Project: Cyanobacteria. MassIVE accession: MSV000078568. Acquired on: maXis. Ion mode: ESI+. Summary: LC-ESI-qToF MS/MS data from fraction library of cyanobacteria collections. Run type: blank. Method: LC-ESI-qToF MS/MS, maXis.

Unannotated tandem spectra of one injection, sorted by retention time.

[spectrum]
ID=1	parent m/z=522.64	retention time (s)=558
| Mass | Rel. Int. |
| :--- | :--- |
| 522.60 | 100 |
| 426.52 | 6 |
| 316.23 | 6 |
| 389.34 | 6 |
| 522.49 | 6 |
| 198.13 | 5 |
| 221.14 | 5 |
| 307.75 | 5 |
| 235.13 | 5 |
| 311.17 | 5 |
| 507.49 | 5 |
| 520.59 | 5 |
| 288.92 | 5 |
| 421.57 | 4 |
| 480.33 | 4 |
| 184.89 | 4 |
| 234.17 | 4 |
| 241.04 | 4 |
| 408.02 | 4 |
| 464.52 | 4 |
| 479.29 | 4 |
| 489.29 | 4 |
| 60.25 | 4 |
| 135.00 | 4 |
| 372.81 | 4 |
| 437.28 | 4 |

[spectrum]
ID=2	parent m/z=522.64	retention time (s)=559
| Mass | Rel. Int. |
| :--- | :--- |
| 522.59 | 100 |
| 388.28 | 7 |
| 522.93 | 6 |
| 173.16 | 6 |
| 214.16 | 5 |
| 399.68 | 5 |
| 313.27 | 5 |
| 425.25 | 5 |
| 519.35 | 5 |
| 270.32 | 5 |
| 238.91 | 4 |
| 184.89 | 4 |
| 397.14 | 4 |
| 522.31 | 4 |
| 343.80 | 4 |
| 437.15 | 4 |
| 301.22 | 4 |
| 349.10 | 4 |
| 389.14 | 4 |
| 443.32 | 4 |
| 243.94 | 4 |
| 262.25 | 4 |
| 327.83 | 4 |
| 337.84 | 4 |
| 449.44 | 4 |
| 520.58 | 3 |
| 388.85 | 2 |

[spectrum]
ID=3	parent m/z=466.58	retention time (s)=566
| Mass | Rel. Int. |
| :--- | :--- |
| 466.53 | 100 |
| 466.81 | 3 |
| 242.28 | 2 |
| 255.28 | 2 |
| 460.17 | 2 |
| 139.07 | 2 |
| 226.96 | 2 |
| 463.17 | 2 |
| 464.30 | 2 |
| 155.26 | 1 |
| 328.63 | 1 |
| 382.61 | 1 |
| 317.02 | 1 |
| 411.78 | 1 |
| 456.40 | 1 |
| 313.84 | 1 |
| 362.75 | 1 |
| 407.04 | 1 |
| 466.32 | 1 |
| 242.31 | 1 |
| 395.15 | 1 |
| 398.90 | 1 |
| 211.37 | 1 |
| 382.97 | 1 |
| 240.27 | 1 |
| 411.46 | 1 |
| 430.33 | 1 |
| 466.97 | 1 |
| 110.44 | 1 |
| 290.71 | 1 |
| 293.87 | 1 |
| 400.24 | 1 |
| 466.40 | 1 |

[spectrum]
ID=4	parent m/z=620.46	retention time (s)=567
| Mass | Rel. Int. |
| :--- | :--- |
| 620.41 | 100 |
| 617.37 | 12 |
| 618.38 | 10 |
| 618.44 | 10 |
| 601.52 | 9 |
| 288.92 | 9 |
| 471.11 | 9 |
| 254.14 | 8 |
| 184.19 | 8 |
| 617.95 | 8 |
| 148.12 | 7 |
| 620.86 | 7 |
| 565.53 | 7 |
| 174.96 | 7 |
| 240.97 | 7 |
| 362.92 | 6 |
| 320.29 | 6 |
| 207.21 | 6 |
| 609.42 | 6 |
| 618.94 | 6 |
| 461.26 | 6 |
| 610.43 | 6 |
| 302.28 | 6 |
| 396.94 | 6 |
| 530.29 | 6 |
| 566.52 | 6 |
| 618.89 | 6 |
| 620.33 | 6 |
| 583.53 | 6 |
| 602.43 | 6 |
| 549.57 | 5 |
| 220.93 | 5 |
| 439.23 | 5 |
| 466.54 | 5 |
| 483.85 | 5 |
| 164.92 | 5 |

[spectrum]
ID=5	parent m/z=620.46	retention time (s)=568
| Mass | Rel. Int. |
| :--- | :--- |
| 620.41 | 100 |
| 164.92 | 23 |
| 600.54 | 15 |
| 617.37 | 12 |
| 617.44 | 11 |
| 618.42 | 10 |
| 563.50 | 10 |
| 617.94 | 10 |
| 620.67 | 10 |
| 245.14 | 9 |
| 360.26 | 9 |
| 418.90 | 9 |
| 556.53 | 9 |
| 582.52 | 9 |
| 165.92 | 9 |
| 289.25 | 9 |
| 334.19 | 9 |
| 311.06 | 9 |
| 618.93 | 9 |
| 282.27 | 9 |
| 289.15 | 9 |
| 554.52 | 9 |
| 557.43 | 9 |
| 620.52 | 8 |
| 420.89 | 8 |
| 584.88 | 8 |
| 609.41 | 8 |
| 176.04 | 8 |
| 253.15 | 8 |
| 414.86 | 8 |
| 522.58 | 8 |
| 544.74 | 8 |
| 616.15 | 8 |
| 614.85 | 7 |
| 618.37 | 7 |
| 549.40 | 6 |

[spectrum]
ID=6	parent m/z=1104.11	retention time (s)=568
| Mass | Rel. Int. |
| :--- | :--- |
| 563.50 | 100 |
| 564.50 | 39 |
| 565.51 | 10 |
| 226.95 | 6 |

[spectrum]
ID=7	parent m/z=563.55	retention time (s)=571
| Mass | Rel. Int. |
| :--- | :--- |
| 563.50 | 100 |

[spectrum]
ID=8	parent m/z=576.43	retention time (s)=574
| Mass | Rel. Int. |
| :--- | :--- |
| 576.39 | 100 |
| 306.90 | 10 |
| 573.90 | 10 |
| 573.39 | 9 |
| 438.36 | 7 |
| 536.38 | 7 |
| 576.51 | 7 |
| 574.40 | 7 |
| 288.94 | 6 |
| 375.20 | 6 |
| 439.14 | 6 |
| 442.88 | 6 |
| 565.38 | 6 |
| 140.96 | 5 |
| 262.24 | 5 |
| 466.96 | 5 |
| 467.15 | 5 |
| 573.63 | 5 |
| 533.44 | 5 |
| 574.92 | 5 |

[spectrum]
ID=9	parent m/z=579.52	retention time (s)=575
| Mass | Rel. Int. |
| :--- | :--- |
| 579.47 | 100 |
| 576.89 | 29 |
| 576.38 | 22 |
| 577.39 | 20 |
| 226.95 | 11 |
| 214.16 | 10 |
| 577.54 | 9 |
| 308.29 | 8 |
| 577.08 | 8 |
| 388.78 | 8 |
| 442.86 | 8 |
| 577.46 | 8 |
| 429.11 | 8 |
| 554.37 | 8 |
| 184.21 | 8 |
| 527.50 | 8 |
| 483.53 | 7 |
| 494.56 | 7 |
| 551.82 | 7 |
| 577.89 | 7 |
| 579.34 | 7 |
| 232.22 | 7 |
| 467.82 | 7 |
| 548.36 | 7 |
| 576.00 | 7 |
| 252.88 | 6 |

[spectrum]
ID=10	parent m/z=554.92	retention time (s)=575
| Mass | Rel. Int. |
| :--- | :--- |
| 554.87 | 100 |
| 553.38 | 49 |
| 529.00 | 13 |
| 543.40 | 13 |
| 545.52 | 12 |
| 278.90 | 12 |
| 551.62 | 12 |
| 298.17 | 12 |
| 551.40 | 12 |
| 272.19 | 11 |
| 531.32 | 11 |
| 552.27 | 11 |
| 542.89 | 11 |
| 188.60 | 11 |
| 527.55 | 10 |
| 535.91 | 10 |
| 216.93 | 10 |
| 418.80 | 10 |
| 553.33 | 10 |
| 133.09 | 10 |
| 441.31 | 10 |
| 325.25 | 9 |
| 517.23 | 9 |
| 555.08 | 9 |
| 552.39 | 9 |
| 554.82 | 6 |

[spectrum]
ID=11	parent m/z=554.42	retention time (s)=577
| Mass | Rel. Int. |
| :--- | :--- |
| 554.37 | 100 |
| 352.80 | 7 |
| 519.26 | 7 |
| 552.90 | 7 |
| 554.73 | 7 |
| 144.94 | 6 |
| 538.00 | 6 |
| 544.85 | 6 |
| 551.89 | 6 |
| 554.67 | 6 |
| 486.87 | 6 |
| 290.14 | 6 |
| 402.29 | 6 |
| 537.48 | 6 |
| 543.89 | 6 |
| 417.24 | 5 |
| 543.40 | 5 |
| 554.24 | 5 |
| 362.86 | 5 |
| 362.93 | 5 |
| 530.95 | 5 |
| 552.39 | 5 |
| 524.35 | 5 |
| 544.39 | 5 |
| 551.37 | 5 |
| 158.96 | 5 |
| 284.81 | 5 |
| 298.31 | 5 |

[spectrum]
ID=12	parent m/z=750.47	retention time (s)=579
| Mass | Rel. Int. |
| :--- | :--- |
| 709.38 | 100 |
| 711.38 | 93 |
| 710.38 | 43 |
| 712.38 | 27 |
| 313.28 | 10 |
| 693.34 | 9 |
| 694.37 | 7 |
| 695.33 | 5 |
| 498.32 | 5 |
| 497.30 | 5 |
| 713.38 | 5 |

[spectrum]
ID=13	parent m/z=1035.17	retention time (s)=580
| Mass | Rel. Int. |
| :--- | :--- |
| 494.57 | 100 |
| 495.57 | 29 |
| 226.95 | 27 |
| 496.57 | 12 |
| 494.49 | 11 |
| 270.98 | 10 |
| 424.89 | 9 |
| 975.75 | 9 |
| 158.97 | 9 |
| 242.93 | 9 |
| 428.86 | 9 |
| 963.52 | 9 |
| 158.35 | 9 |
| 549.36 | 9 |
| 768.31 | 9 |
| 307.97 | 9 |
| 288.93 | 8 |
| 578.55 | 8 |
| 362.93 | 8 |
| 561.45 | 8 |
| 838.83 | 8 |
| 1001.92 | 8 |
| 498.89 | 8 |
| 956.74 | 8 |
| 468.33 | 8 |
| 497.79 | 8 |
| 164.93 | 7 |
| 499.89 | 7 |
| 966.76 | 7 |
| 493.56 | 7 |
| 676.87 | 7 |
| 494.61 | 7 |
| 570.24 | 7 |
| 761.38 | 7 |
| 900.33 | 7 |
| 1032.71 | 7 |

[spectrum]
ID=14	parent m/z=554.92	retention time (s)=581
| Mass | Rel. Int. |
| :--- | :--- |
| 553.38 | 100 |
| 554.88 | 12 |
| 232.12 | 10 |
| 153.17 | 9 |
| 269.33 | 9 |
| 355.27 | 8 |
| 429.45 | 8 |
| 350.93 | 8 |
| 212.15 | 7 |
| 524.85 | 7 |
| 543.37 | 7 |
| 521.58 | 7 |
| 551.39 | 7 |
| 553.30 | 7 |
| 555.28 | 7 |
| 144.94 | 6 |
| 481.48 | 6 |
| 483.39 | 6 |
| 547.53 | 6 |
| 551.36 | 6 |
| 555.17 | 5 |

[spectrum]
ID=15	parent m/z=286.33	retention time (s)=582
| Mass | Rel. Int. |
| :--- | :--- |
| 286.31 | 100 |
| 284.29 | 14 |
| 220.94 | 11 |
| 117.09 | 6 |
| 46.02 | 6 |
| 65.28 | 6 |
| 229.22 | 5 |
| 211.06 | 5 |
| 113.10 | 5 |
| 119.37 | 5 |
| 284.33 | 5 |
| 163.14 | 5 |
| 132.99 | 5 |
| 215.21 | 5 |
| 249.76 | 5 |
| 186.00 | 4 |
| 98.98 | 4 |
| 196.70 | 4 |
| 247.24 | 4 |
| 130.95 | 4 |
| 145.12 | 4 |
| 213.10 | 4 |

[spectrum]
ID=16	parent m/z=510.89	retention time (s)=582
| Mass | Rel. Int. |
| :--- | :--- |
| 508.58 | 100 |
| 510.85 | 62 |
| 373.22 | 17 |
| 408.75 | 15 |
| 508.81 | 14 |
| 144.08 | 12 |
| 489.17 | 12 |
| 374.22 | 12 |
| 173.09 | 11 |
| 450.10 | 11 |
| 227.96 | 11 |
| 499.37 | 11 |
| 424.82 | 10 |
| 448.15 | 10 |
| 257.31 | 10 |
| 307.98 | 10 |
| 378.81 | 10 |
| 298.31 | 10 |
| 331.26 | 10 |
| 500.38 | 10 |
| 360.87 | 9 |
| 406.24 | 9 |
| 492.55 | 9 |
| 302.30 | 9 |
| 415.24 | 9 |
| 455.61 | 9 |
| 242.92 | 9 |
| 285.30 | 9 |
| 343.15 | 9 |
| 437.24 | 9 |
| 442.88 | 9 |
| 256.27 | 9 |
| 284.29 | 9 |
| 339.13 | 9 |
| 243.65 | 8 |
| 473.78 | 8 |

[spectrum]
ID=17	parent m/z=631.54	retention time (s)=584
| Mass | Rel. Int. |
| :--- | :--- |
| 563.50 | 100 |
| 564.50 | 33 |
| 226.95 | 17 |
| 362.93 | 11 |
| 628.38 | 10 |
| 142.94 | 9 |
| 628.52 | 8 |
| 629.39 | 7 |
| 337.10 | 6 |
| 631.42 | 6 |
| 158.97 | 6 |
| 598.40 | 6 |
| 79.07 | 6 |
| 227.95 | 6 |
| 193.08 | 6 |
| 142.01 | 5 |
| 562.39 | 5 |
| 567.30 | 5 |
| 264.27 | 5 |
| 158.92 | 5 |
| 431.92 | 5 |
| 489.73 | 5 |
| 303.16 | 5 |
| 540.36 | 5 |
| 551.39 | 5 |
| 375.10 | 4 |
| 565.35 | 4 |
| 612.81 | 4 |
| 411.55 | 4 |
| 524.81 | 4 |
| 629.75 | 4 |
| 560.50 | 4 |
| 564.59 | 4 |

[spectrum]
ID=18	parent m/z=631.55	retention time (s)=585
| Mass | Rel. Int. |
| :--- | :--- |
| 563.50 | 100 |
| 564.50 | 35 |
| 226.95 | 19 |
| 158.96 | 18 |
| 430.91 | 13 |
| 628.55 | 13 |
| 498.90 | 12 |
| 631.44 | 12 |
| 362.93 | 11 |
| 565.51 | 11 |
| 303.43 | 10 |
| 220.94 | 8 |
| 337.11 | 8 |
| 231.10 | 8 |
| 629.76 | 8 |
| 598.16 | 7 |
| 425.91 | 7 |
| 528.04 | 7 |
| 618.29 | 7 |
| 144.93 | 7 |
| 227.95 | 7 |
| 294.94 | 7 |
| 90.98 | 7 |
| 360.26 | 7 |
| 385.74 | 7 |
| 107.97 | 6 |
| 241.08 | 6 |
| 430.96 | 6 |
| 559.80 | 6 |
| 629.50 | 6 |
| 358.96 | 6 |
| 466.23 | 6 |
| 494.80 | 6 |
| 610.46 | 6 |
| 455.62 | 6 |
| 629.33 | 6 |

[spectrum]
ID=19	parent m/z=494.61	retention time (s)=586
| Mass | Rel. Int. |
| :--- | :--- |
| 494.56 | 100 |
| 492.54 | 11 |
| 226.95 | 8 |
| 244.35 | 6 |
| 135.12 | 5 |
| 366.90 | 5 |
| 321.23 | 5 |
| 184.89 | 5 |
| 427.24 | 4 |
| 428.12 | 4 |
| 220.93 | 4 |
| 401.41 | 4 |
| 491.45 | 4 |
| 398.22 | 4 |
| 466.31 | 4 |
| 480.51 | 4 |
| 494.22 | 4 |
| 494.71 | 4 |
| 494.48 | 3 |

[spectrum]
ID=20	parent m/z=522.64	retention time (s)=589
| Mass | Rel. Int. |
| :--- | :--- |
| 522.60 | 100 |
| 522.50 | 4 |
| 270.31 | 4 |
| 505.50 | 4 |
| 382.15 | 4 |
| 455.46 | 3 |
| 238.16 | 3 |
| 488.32 | 3 |
| 273.69 | 3 |
| 342.79 | 3 |
| 219.00 | 3 |
| 455.50 | 3 |
| 188.52 | 3 |
| 386.86 | 3 |
| 184.89 | 3 |
| 250.90 | 3 |
| 262.93 | 3 |
| 507.74 | 3 |
| 77.24 | 2 |
| 148.94 | 2 |
| 291.27 | 2 |
| 456.83 | 2 |
| 517.26 | 2 |
| 320.87 | 2 |
| 377.37 | 2 |
| 473.47 | 2 |
| 489.34 | 2 |
| 490.46 | 2 |
| 153.87 | 2 |
| 405.41 | 2 |
| 119.09 | 2 |
| 475.46 | 2 |
| 519.86 | 2 |
| 522.31 | 2 |
| 344.34 | 2 |
| 459.43 | 2 |

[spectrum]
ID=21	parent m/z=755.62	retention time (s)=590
| Mass | Rel. Int. |
| :--- | :--- |
| 711.38 | 100 |
| 753.55 | 92 |
| 712.38 | 75 |
| 751.55 | 28 |
| 710.39 | 26 |
| 713.39 | 24 |
| 752.54 | 23 |
| 755.56 | 18 |
| 164.92 | 13 |
| 158.96 | 12 |
| 442.30 | 11 |
| 497.31 | 10 |
| 752.43 | 10 |
| 685.37 | 10 |
| 714.37 | 9 |
| 486.58 | 9 |
| 752.66 | 9 |
| 226.96 | 8 |
| 441.29 | 8 |
| 753.37 | 8 |
| 237.22 | 8 |
| 453.19 | 8 |
| 277.15 | 8 |
| 625.04 | 8 |
| 695.35 | 8 |
| 145.05 | 7 |
| 220.10 | 7 |
| 294.97 | 7 |
| 498.31 | 7 |
| 697.36 | 7 |
| 753.45 | 7 |
| 352.84 | 7 |
| 496.28 | 7 |
| 714.65 | 7 |
| 639.30 | 7 |
| 402.81 | 7 |

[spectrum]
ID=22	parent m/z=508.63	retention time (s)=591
| Mass | Rel. Int. |
| :--- | :--- |
| 508.58 | 100 |
| 346.83 | 12 |
| 226.95 | 11 |
| 139.17 | 11 |
| 200.14 | 11 |
| 499.39 | 9 |
| 508.49 | 9 |
| 256.26 | 9 |
| 185.13 | 9 |
| 242.30 | 9 |
| 371.17 | 9 |
| 506.56 | 8 |
| 466.56 | 8 |
| 505.55 | 8 |
| 366.91 | 8 |
| 124.72 | 7 |
| 238.25 | 7 |
| 284.29 | 7 |
| 431.42 | 7 |
| 506.46 | 7 |
| 398.22 | 7 |
| 306.89 | 6 |
| 439.15 | 6 |
| 445.16 | 6 |

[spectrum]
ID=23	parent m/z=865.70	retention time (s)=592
| Mass | Rel. Int. |
| :--- | :--- |
| 865.62 | 100 |
| 563.50 | 19 |
| 226.95 | 16 |
| 728.79 | 14 |
| 414.76 | 11 |
| 322.18 | 11 |
| 343.12 | 10 |
| 852.46 | 10 |
| 422.88 | 9 |
| 430.92 | 9 |
| 514.86 | 9 |
| 539.30 | 9 |
| 613.26 | 9 |
| 548.84 | 8 |
| 362.91 | 8 |
| 368.23 | 8 |
| 548.30 | 8 |
| 591.14 | 8 |
| 311.95 | 8 |
| 474.96 | 8 |
| 664.49 | 8 |
| 727.13 | 7 |
| 796.18 | 7 |
| 801.53 | 7 |
| 109.38 | 7 |
| 256.28 | 7 |
| 335.13 | 7 |
| 388.84 | 7 |
| 394.79 | 7 |
| 420.82 | 7 |
| 773.81 | 7 |
| 664.84 | 7 |
| 660.79 | 6 |

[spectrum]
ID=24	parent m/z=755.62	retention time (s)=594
| Mass | Rel. Int. |
| :--- | :--- |
| 711.38 | 100 |
| 712.38 | 76 |
| 753.54 | 60 |
| 710.38 | 32 |
| 752.54 | 29 |
| 164.92 | 23 |
| 751.54 | 23 |
| 713.38 | 19 |
| 755.56 | 17 |
| 753.69 | 13 |
| 554.85 | 11 |
| 695.36 | 11 |
| 617.39 | 10 |
| 755.71 | 9 |
| 381.99 | 9 |
| 495.30 | 9 |
| 696.35 | 9 |
| 142.94 | 8 |
| 232.92 | 7 |
| 685.35 | 7 |
| 612.29 | 7 |
| 497.32 | 7 |
| 495.35 | 7 |
| 751.62 | 7 |
| 314.28 | 6 |
| 515.47 | 6 |
| 335.07 | 6 |
| 274.94 | 6 |
| 503.84 | 6 |
| 608.16 | 6 |
| 251.08 | 6 |
| 714.38 | 6 |
| 717.47 | 6 |
| 222.04 | 6 |
| 370.86 | 6 |
| 142.98 | 5 |

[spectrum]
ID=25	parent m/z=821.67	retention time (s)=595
| Mass | Rel. Int. |
| :--- | :--- |
| 821.59 | 100 |
| 142.93 | 14 |
| 753.54 | 11 |
| 227.96 | 11 |
| 158.96 | 11 |
| 485.36 | 9 |
| 226.95 | 8 |
| 685.38 | 8 |
| 478.75 | 8 |
| 751.54 | 8 |
| 252.87 | 7 |
| 752.56 | 7 |
| 538.28 | 7 |
| 821.78 | 6 |
| 301.18 | 6 |
| 157.94 | 6 |
| 300.89 | 6 |
| 310.91 | 6 |
| 707.73 | 6 |
| 64.11 | 6 |
| 685.53 | 6 |
| 216.93 | 5 |
| 754.56 | 5 |
| 218.92 | 5 |
| 327.09 | 5 |
| 447.92 | 5 |
| 515.20 | 5 |
| 809.93 | 5 |
| 198.97 | 5 |
| 566.91 | 5 |
| 567.87 | 5 |
| 634.88 | 5 |
| 753.37 | 5 |
| 199.66 | 5 |
| 658.39 | 5 |
| 686.36 | 5 |

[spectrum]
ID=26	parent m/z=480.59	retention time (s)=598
| Mass | Rel. Int. |
| :--- | :--- |
| 480.55 | 100 |
| 478.53 | 12 |
| 440.53 | 8 |
| 444.80 | 8 |
| 345.24 | 7 |
| 242.28 | 6 |
| 343.13 | 6 |
| 365.20 | 6 |
| 241.28 | 6 |
| 322.54 | 6 |
| 373.44 | 6 |
| 378.12 | 5 |
| 344.13 | 5 |
| 381.29 | 5 |
| 259.34 | 5 |
| 463.47 | 4 |

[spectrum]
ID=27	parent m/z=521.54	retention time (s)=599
| Mass | Rel. Int. |
| :--- | :--- |
| 521.49 | 100 |
| 184.89 | 12 |
| 504.82 | 9 |
| 518.34 | 9 |
| 270.33 | 8 |
| 220.43 | 8 |
| 521.58 | 8 |
| 305.13 | 8 |
| 521.81 | 7 |
| 519.34 | 7 |
| 320.86 | 7 |
| 519.52 | 7 |
| 293.28 | 7 |
| 451.19 | 6 |
| 249.92 | 6 |
| 371.25 | 6 |
| 479.27 | 6 |
| 362.20 | 6 |
| 363.21 | 6 |
| 392.15 | 6 |
| 456.79 | 6 |
| 502.32 | 6 |
| 436.50 | 5 |
| 135.12 | 5 |
| 207.46 | 5 |
| 488.33 | 5 |
| 489.46 | 5 |
| 519.42 | 5 |
| 521.33 | 5 |
| 388.84 | 5 |
| 505.49 | 5 |
| 473.32 | 4 |

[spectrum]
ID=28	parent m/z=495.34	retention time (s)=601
| Mass | Rel. Int. |
| :--- | :--- |
| 495.30 | 100 |
| 495.57 | 28 |
| 226.95 | 7 |
| 242.29 | 4 |
| 492.54 | 4 |
| 362.93 | 3 |
| 125.13 | 3 |
| 433.69 | 3 |
| 158.96 | 3 |
| 372.43 | 3 |
| 267.27 | 2 |
| 483.46 | 2 |
| 134.99 | 2 |
| 227.96 | 2 |
| 358.86 | 2 |
| 306.14 | 2 |
| 336.36 | 2 |
| 237.76 | 2 |
| 260.89 | 2 |
| 268.02 | 2 |
| 191.91 | 2 |
| 220.93 | 2 |
| 374.63 | 2 |
| 490.53 | 2 |
| 76.82 | 2 |
| 338.03 | 2 |
| 328.60 | 2 |
| 367.41 | 2 |
| 495.10 | 2 |
| 312.79 | 2 |
| 290.79 | 2 |
| 299.01 | 2 |
| 445.48 | 2 |
| 493.55 | 2 |
| 341.25 | 2 |
| 355.10 | 2 |

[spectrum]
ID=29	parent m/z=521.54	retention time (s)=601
| Mass | Rel. Int. |
| :--- | :--- |
| 521.49 | 100 |
| 451.38 | 13 |
| 479.27 | 8 |
| 270.32 | 8 |
| 452.38 | 7 |
| 521.80 | 6 |
| 518.31 | 5 |
| 521.59 | 5 |
| 476.35 | 4 |
| 488.30 | 4 |
| 312.19 | 4 |
| 349.52 | 4 |
| 368.50 | 4 |
| 305.13 | 4 |
| 317.89 | 4 |
| 381.08 | 4 |
| 456.83 | 4 |
| 305.57 | 4 |
| 352.25 | 4 |
| 252.90 | 4 |
| 320.87 | 4 |
| 388.86 | 4 |
| 437.45 | 4 |
| 474.33 | 4 |
| 518.56 | 4 |
| 316.55 | 4 |
| 284.88 | 3 |
| 521.86 | 3 |
| 473.32 | 3 |
| 252.87 | 3 |
| 271.32 | 3 |
| 283.16 | 3 |
| 362.19 | 3 |
| 418.26 | 3 |
| 184.89 | 3 |
| 361.20 | 3 |

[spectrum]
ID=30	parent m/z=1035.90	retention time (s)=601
| Mass | Rel. Int. |
| :--- | :--- |
| 563.50 | 100 |
| 564.50 | 43 |
| 565.51 | 13 |
| 494.56 | 11 |
| 362.92 | 11 |
| 867.88 | 8 |
| 352.91 | 8 |
| 180.21 | 8 |
| 268.87 | 7 |
| 1000.49 | 7 |
| 51.35 | 7 |
| 226.95 | 7 |
| 420.93 | 7 |
| 566.50 | 7 |
| 255.02 | 7 |
| 563.35 | 7 |
| 292.96 | 6 |
| 490.88 | 6 |
| 779.01 | 6 |
| 269.95 | 6 |
| 424.90 | 6 |
| 430.92 | 6 |
| 563.58 | 6 |
| 145.12 | 6 |
| 658.72 | 6 |
| 933.93 | 6 |
| 495.58 | 6 |
| 133.10 | 6 |
| 491.81 | 6 |
| 496.30 | 6 |
| 565.25 | 6 |
| 964.71 | 6 |
| 542.54 | 6 |
| 744.85 | 6 |
| 837.59 | 6 |
| 404.91 | 5 |
